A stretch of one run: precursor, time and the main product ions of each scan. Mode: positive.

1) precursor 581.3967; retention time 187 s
59.064:0.072
237.118:0.062
237.127:0.021
440.342:0.028
581.392:1.000

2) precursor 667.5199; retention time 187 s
309.209:0.299
323.224:0.336
341.236:0.014
383.245:0.054
607.498:0.255
667.514:1.000

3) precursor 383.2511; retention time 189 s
323.226:1.000
383.255:0.341

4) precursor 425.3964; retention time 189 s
80.947:0.068
239.145:0.055
307.253:0.049
323.222:0.177
323.238:0.106
324.229:1.000
342.234:0.056
342.252:0.052
343.192:0.160
367.284:0.188
367.301:0.058
384.223:0.080
384.246:0.183
407.394:0.072
425.390:0.078

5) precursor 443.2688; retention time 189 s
309.210:0.266
322.205:0.041
323.227:1.000
341.237:0.043
383.249:0.206
383.287:0.049
443.270:0.350

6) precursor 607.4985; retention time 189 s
323.226:1.000
607.499:0.620

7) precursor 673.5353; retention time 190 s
329.241:1.000
367.281:0.168
389.263:0.065
532.400:0.041
613.493:0.115
673.534:0.570

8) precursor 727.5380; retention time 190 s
309.211:0.157
323.225:0.107
383.248:0.064
443.269:0.164
607.500:0.111
667.519:1.000
727.537:0.074

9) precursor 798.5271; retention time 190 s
125.000:0.013
184.073:0.158
391.290:0.043
639.471:0.025
639.491:0.016
657.497:0.011
740.480:0.016
762.492:0.030
762.524:0.017
780.514:0.238
798.527:1.000

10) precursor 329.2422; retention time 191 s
57.077:0.009
98.984:0.172
123.042:0.021
174.983:0.010
174.995:0.076
176.990:0.030
181.060:0.008
193.118:0.008
251.000:0.065
252.996:0.096
270.159:0.023
312.304:0.013
329.244:1.000

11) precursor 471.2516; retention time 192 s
204.047:0.057
327.088:0.072
328.080:0.145
370.120:0.026
412.169:0.081
413.247:0.081
413.259:0.176
418.328:0.055
453.405:0.085
454.220:0.256
454.239:0.057
471.257:1.000

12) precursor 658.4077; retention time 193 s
133.100:0.023
341.316:0.037
373.293:0.117
383.313:0.030
385.234:0.040
517.384:0.407
517.416:0.161
615.361:0.038
623.457:0.113
640.366:0.051
640.422:0.160
658.409:1.000

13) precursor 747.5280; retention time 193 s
133.085:0.042
177.113:0.035
184.076:0.027
221.135:0.012
309.190:0.014
385.370:0.016
629.481:0.040
643.407:0.051
660.433:0.021
687.423:0.063
687.500:0.011
688.426:0.011
706.454:0.118
739.019:0.055
739.032:0.033
747.534:1.000

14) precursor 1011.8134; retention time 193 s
309.213:0.188
475.278:0.037
667.511:0.779
667.538:0.120
727.523:0.114
727.555:0.074
889.406:0.034
951.713:0.139
1011.806:1.000

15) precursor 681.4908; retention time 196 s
89.060:0.018
133.088:0.024
177.108:0.018
184.074:0.028
185.082:0.016
309.188:0.017
337.268:0.017
367.282:0.028
385.370:0.016
540.411:0.019
547.341:0.017
577.274:0.015
621.402:0.013
621.534:0.023
664.447:0.042
672.984:0.098
673.481:0.035
681.494:1.000

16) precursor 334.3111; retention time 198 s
57.036:0.054
75.046:0.071
93.055:0.123
299.292:0.044
317.305:1.000

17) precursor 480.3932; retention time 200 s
88.113:0.602
89.117:0.200
90.126:0.039
100.112:0.030
102.128:0.026
308.332:0.141
326.344:0.041
338.222:0.028
339.290:0.034
406.308:0.053
420.207:0.089
462.244:0.024
462.335:0.024
463.222:0.064
463.368:0.024
478.858:0.033
480.395:1.000

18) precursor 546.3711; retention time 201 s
88.113:0.243
146.979:0.081
229.073:0.142
341.310:0.190
486.167:0.089
487.280:1.000

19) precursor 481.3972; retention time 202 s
88.112:0.311
89.120:0.134
256.993:0.256
363.265:0.068
421.217:0.218
464.306:0.229
479.844:0.078
481.400:1.000

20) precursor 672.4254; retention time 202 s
173.100:0.047
265.145:0.047
341.308:0.114
531.402:0.843
547.009:0.053
577.054:0.061
637.176:0.061
654.409:0.327
672.428:1.000

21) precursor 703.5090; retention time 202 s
133.087:0.035
177.113:0.042
184.078:0.048
265.166:0.021
313.154:0.023
341.344:0.028
413.271:0.011
544.409:0.013
560.368:0.013
562.403:0.009
615.381:0.023
644.365:0.014
659.307:0.019
685.552:0.014
694.989:0.113
695.504:0.040
701.291:0.010
703.506:1.000

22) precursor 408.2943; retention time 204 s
149.023:1.000
167.033:0.122
261.149:0.053
279.159:0.090
391.282:0.523
408.294:0.206

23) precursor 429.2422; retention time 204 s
88.111:0.039
88.121:0.023
184.076:0.034
429.243:1.000

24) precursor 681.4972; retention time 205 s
89.057:0.237
133.095:0.289
161.119:0.637
219.129:0.186
397.299:1.000
398.288:0.250
413.271:0.765
414.264:0.255
603.377:0.924
664.459:0.647

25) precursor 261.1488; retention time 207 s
98.976:1.000
99.978:0.330
134.072:0.050
139.999:0.126
141.043:0.154
158.996:0.136
159.011:0.082
159.030:0.408
159.903:0.055
160.000:0.082
160.035:0.123
201.058:0.199
244.127:0.067

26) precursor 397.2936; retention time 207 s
59.062:0.056
88.114:0.068
116.070:0.029
155.013:0.023
155.027:0.175
173.041:0.179
216.950:0.027
256.972:0.029
276.951:0.030
285.167:0.099
285.186:0.069
338.974:0.050
397.289:1.000

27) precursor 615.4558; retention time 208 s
89.060:0.041
117.086:0.012
131.068:0.010
133.088:0.062
175.090:0.009
177.109:0.018
221.136:0.021
265.158:0.013
341.345:0.016
353.207:0.010
355.793:0.027
397.236:0.011
413.254:0.011
584.923:0.017
606.938:0.219
607.430:0.026
613.476:0.018
615.455:1.000

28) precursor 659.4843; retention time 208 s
89.063:0.058
133.082:0.067
177.104:0.018
184.077:0.025
242.943:0.007
333.081:0.033
341.343:0.025
385.372:0.126
518.389:0.010
574.388:0.153
617.345:0.080
650.955:0.023
650.980:0.097
651.477:0.023
657.400:0.012
659.479:1.000

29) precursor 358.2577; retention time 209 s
174.036:0.073
175.043:0.027
229.047:0.046
247.052:0.035
256.966:0.121
341.092:0.548
358.255:1.000

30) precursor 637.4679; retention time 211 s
184.072:0.032
496.391:0.109
496.413:0.052
540.425:0.041
559.841:0.014
577.214:0.070
577.244:0.056
619.397:0.015
620.460:0.058
637.466:1.000

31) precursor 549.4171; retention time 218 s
89.062:0.069
133.084:0.141
177.119:0.103
204.981:0.157
273.124:0.148
317.106:0.403
335.121:0.097
377.134:0.126
489.254:1.000
489.287:0.054
490.146:0.054
532.381:0.056
532.935:0.056
540.902:0.401
549.414:0.983

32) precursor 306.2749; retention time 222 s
53.044:0.021
88.111:0.156
102.132:0.022
113.059:0.047
141.944:0.009
265.137:0.024
306.276:1.000

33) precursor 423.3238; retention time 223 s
88.111:0.019
88.118:0.009
101.106:0.040
214.980:0.073
214.990:0.029
217.920:0.044
322.226:0.053
363.246:0.095
363.262:0.019
423.322:1.000

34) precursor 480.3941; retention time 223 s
88.113:0.586
89.117:0.182
223.069:0.043
281.050:0.032
463.419:0.246
480.392:1.000

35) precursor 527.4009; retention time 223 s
59.061:0.241
59.069:0.127
89.058:0.281
177.114:0.396
327.207:0.896
357.340:0.187
407.285:1.000
413.275:0.202
518.874:0.903
518.895:0.677

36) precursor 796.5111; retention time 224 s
184.071:0.052
313.279:0.010
325.219:0.010
637.443:0.012
637.484:0.214
655.485:0.054
693.331:0.023
736.373:0.014
737.444:0.009
760.464:0.020
760.492:0.033
760.543:0.014
778.497:0.208
793.942:0.009
796.515:1.000

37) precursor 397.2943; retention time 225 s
88.113:0.046
132.084:0.008
143.122:0.009
155.033:0.092
173.039:0.174
229.127:0.033
256.966:0.018
274.971:0.018
276.952:0.024
285.167:0.144
296.186:0.019
336.950:0.020
337.012:0.020
338.198:0.020
338.959:0.025
353.034:0.014
379.333:0.036
397.295:1.000

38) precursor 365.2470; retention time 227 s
59.061:0.017
138.031:0.052
156.968:0.028
159.113:0.014
185.044:0.060
199.003:0.047
222.131:0.082
264.133:0.036
304.949:0.019
305.200:0.058
365.243:1.000

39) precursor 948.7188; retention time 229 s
441.267:0.010
558.321:0.016
888.557:0.025
930.596:0.020
931.663:0.055
931.708:0.113
948.717:1.000

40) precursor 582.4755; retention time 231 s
88.114:1.000
100.110:0.288
149.022:0.141
242.285:0.105
270.312:0.395
386.968:0.264
522.246:0.263
522.303:0.176
565.325:0.274
580.602:0.278

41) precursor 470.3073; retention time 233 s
88.116:0.014
100.108:0.023
100.138:0.023
187.029:0.055
216.049:0.328
393.254:0.045
412.302:0.046
452.355:0.032
453.356:0.016
453.430:0.146
470.309:1.000

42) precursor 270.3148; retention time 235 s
57.073:0.075
59.059:0.011
67.059:0.018
84.083:0.020
99.080:0.029
114.095:0.038
169.059:0.037
169.097:0.075
183.092:0.039
185.126:0.020
193.126:0.030
197.121:0.020
228.137:0.022
235.130:0.033
253.099:0.011
253.141:0.023
253.170:0.046
270.318:1.000

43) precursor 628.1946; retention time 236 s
207.031:0.090
223.063:0.234
266.999:0.271
281.050:0.193
297.079:0.109
341.020:0.174
355.071:0.978
371.101:1.000
389.109:0.047
429.092:0.198
445.122:0.278
593.158:0.081
611.169:0.078
628.191:0.785

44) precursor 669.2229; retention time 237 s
59.062:0.320
279.088:0.033
279.099:0.163
413.256:0.158
609.102:0.144
669.217:1.000

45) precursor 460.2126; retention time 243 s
91.058:0.125
119.084:0.143
131.089:0.045
165.067:0.034
178.079:0.052
184.078:0.053
313.192:0.023
377.061:0.102
425.367:0.162
460.214:1.000

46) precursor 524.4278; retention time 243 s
104.108:0.017
116.108:0.006
139.074:0.010
151.146:0.006
166.062:0.005
167.141:0.006
184.073:0.106
195.135:0.012
270.284:0.065
281.177:0.014
311.293:0.006
506.355:0.028
506.377:0.018
506.423:0.073
507.413:0.012
522.745:0.010
522.795:0.026
524.431:1.000

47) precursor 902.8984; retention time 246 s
767.287:0.045
768.290:0.054
808.319:0.042
885.367:0.414
886.370:1.000

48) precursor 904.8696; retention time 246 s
769.288:0.048
809.336:0.070
885.368:0.214
886.375:0.083
887.373:1.000
888.374:0.937

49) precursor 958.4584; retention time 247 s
74.100:0.038
792.417:0.007
885.359:0.145
958.454:1.000

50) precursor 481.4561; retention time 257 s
59.064:0.089
88.114:0.602
89.117:0.267
132.136:0.108
257.005:0.104
361.293:1.000
377.269:0.090
379.289:0.063
380.268:0.081
421.317:0.350
421.366:0.053
446.312:0.060
463.414:0.045
463.438:0.078
464.418:0.089

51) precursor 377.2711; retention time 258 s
98.977:0.033
149.023:0.073
256.966:0.693
377.271:1.000

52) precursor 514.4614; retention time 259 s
88.115:0.164
100.113:1.000
241.145:0.045
413.264:0.663
497.274:0.486
497.377:0.389

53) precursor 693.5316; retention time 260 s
59.060:0.204
117.092:0.143
184.076:0.200
231.197:0.134
303.165:0.307
338.349:0.162
347.271:0.165
356.344:0.250
413.280:0.269
415.281:0.630
606.454:0.725
633.269:1.000
633.522:0.222
654.435:0.452
657.487:0.340
675.372:0.459
675.493:0.229
676.511:0.115

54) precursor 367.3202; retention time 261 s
88.110:0.049
89.114:0.015
222.120:0.023
223.093:0.023
240.136:0.012
266.188:0.051
280.096:0.207
284.120:0.013
284.163:0.039
284.195:0.052
349.089:0.014
367.317:1.000

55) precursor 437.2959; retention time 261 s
57.075:0.050
83.087:0.097
88.114:0.268
100.112:1.000
149.023:0.308
149.035:0.089
150.026:0.217
167.030:0.077
167.142:0.069
256.959:0.181
256.974:0.234
262.152:0.161
280.156:0.067
377.068:0.103
377.268:0.510
377.296:0.167
391.287:0.184
392.286:0.696

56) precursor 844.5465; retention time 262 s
184.070:0.013
439.344:0.010
641.507:0.022
660.478:0.021
661.475:0.164
661.507:0.028
784.465:0.018
785.466:0.239
808.504:0.010
826.584:0.023
844.539:1.000

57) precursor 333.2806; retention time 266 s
98.983:0.109
203.138:0.078
203.173:0.104
208.180:0.026
212.914:0.027
333.276:1.000

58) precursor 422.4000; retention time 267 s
79.054:0.045
84.085:0.070
88.113:0.309
113.134:0.081
149.023:0.185
300.984:0.175
314.996:0.090
321.187:0.045
339.160:0.186
339.210:0.279
387.343:0.498
405.302:0.687
405.353:0.305
405.376:1.000
422.400:0.980

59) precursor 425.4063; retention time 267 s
88.113:1.000

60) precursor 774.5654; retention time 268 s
184.073:0.163
436.312:0.034
437.318:0.029
615.500:0.033
633.507:0.097
756.555:0.521
774.557:1.000

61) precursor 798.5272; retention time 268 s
149.023:0.092
167.035:0.038
184.074:0.100
261.151:0.024
279.161:0.044
341.309:0.022
391.285:0.507
519.400:0.036
639.492:0.113
642.414:0.053
657.506:0.044
660.423:0.032
737.477:0.022
738.503:0.025
780.544:0.301
798.536:1.000

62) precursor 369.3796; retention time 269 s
88.115:0.032
282.173:0.025
282.187:0.025
282.216:0.025
283.268:0.033
286.160:0.025
310.176:0.052
324.323:0.613
324.347:0.176
352.350:0.037
369.381:1.000

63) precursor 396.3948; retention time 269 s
59.063:1.000
303.304:0.055
338.342:0.250
396.396:0.805

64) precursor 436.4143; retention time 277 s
71.090:0.054
149.022:1.000
167.035:0.160
279.158:0.131
334.187:0.042
376.298:0.090
391.283:0.881
401.378:0.043
419.312:0.215
419.389:0.466
436.412:0.702

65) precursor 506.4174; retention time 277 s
88.074:0.071
88.113:0.706
102.126:0.038
506.421:1.000

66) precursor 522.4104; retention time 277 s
88.112:0.051
132.139:1.000
445.115:0.057

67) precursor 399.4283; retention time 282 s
59.060:0.062
88.078:0.052
88.113:1.000
101.112:0.057
184.076:0.056
199.073:0.455
227.140:0.093
256.965:0.099
296.296:0.053
298.160:0.071
299.162:0.487
312.198:0.075
350.343:0.134
381.307:0.140
381.357:0.070
382.317:0.140
399.432:0.322

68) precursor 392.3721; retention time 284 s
149.023:1.000
150.026:0.519
167.034:0.130
168.037:0.064
280.163:0.068

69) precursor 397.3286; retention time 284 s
88.114:0.012
135.114:0.012
143.080:0.012
143.158:0.006
155.033:0.058
173.039:0.096
184.080:0.028
279.163:0.013
285.169:0.102
337.265:0.025
337.291:0.031
380.368:0.045
397.329:1.000

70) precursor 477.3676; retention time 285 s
59.065:0.245
394.177:0.047
477.369:1.000

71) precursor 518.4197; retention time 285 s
83.082:0.014
83.088:0.023
100.113:0.309
518.427:1.000

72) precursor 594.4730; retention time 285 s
86.097:0.088
104.105:0.096
135.122:0.049
147.120:0.077
175.143:0.042
184.071:0.494
397.385:1.000
400.453:0.063
487.051:0.139
576.422:0.177
576.453:0.146

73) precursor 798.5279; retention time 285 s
149.024:0.191
167.033:0.044
184.073:0.269
261.149:0.051
279.159:0.086
339.297:0.056
341.308:0.123
391.285:0.640
625.512:0.064
639.496:0.342
657.509:1.000
683.555:0.040
762.515:0.049
780.545:0.597

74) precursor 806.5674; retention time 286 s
184.073:0.117
207.998:0.008
313.268:0.007
414.279:0.007
415.276:0.009
621.490:0.120
623.480:0.007
647.512:0.034
665.512:0.028
665.558:0.005
719.440:0.008
721.528:0.012
747.455:0.008
747.501:0.005
788.535:0.089
788.598:0.013
806.564:1.000

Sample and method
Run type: pooled QC
Dataset: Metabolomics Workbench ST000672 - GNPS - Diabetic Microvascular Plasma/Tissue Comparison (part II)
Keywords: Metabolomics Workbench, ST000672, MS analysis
